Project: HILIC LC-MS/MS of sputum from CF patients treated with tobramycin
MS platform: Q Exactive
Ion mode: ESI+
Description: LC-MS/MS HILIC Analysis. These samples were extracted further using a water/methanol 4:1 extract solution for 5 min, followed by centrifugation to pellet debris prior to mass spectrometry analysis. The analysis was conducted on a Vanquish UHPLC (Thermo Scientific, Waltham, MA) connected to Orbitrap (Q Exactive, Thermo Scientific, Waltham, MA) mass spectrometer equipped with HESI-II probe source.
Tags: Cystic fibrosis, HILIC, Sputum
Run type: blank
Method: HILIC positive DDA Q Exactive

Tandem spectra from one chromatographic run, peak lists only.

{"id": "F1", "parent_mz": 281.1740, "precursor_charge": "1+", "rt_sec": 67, "peakList": [[97.325, 3], [116.467, 3], [234.308, 3], [281.173, 100]]}

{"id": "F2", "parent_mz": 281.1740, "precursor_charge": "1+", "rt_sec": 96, "peakList": [[89.384, 3], [125.333, 3], [135.070, 3], [201.637, 3], [281.174, 100]]}
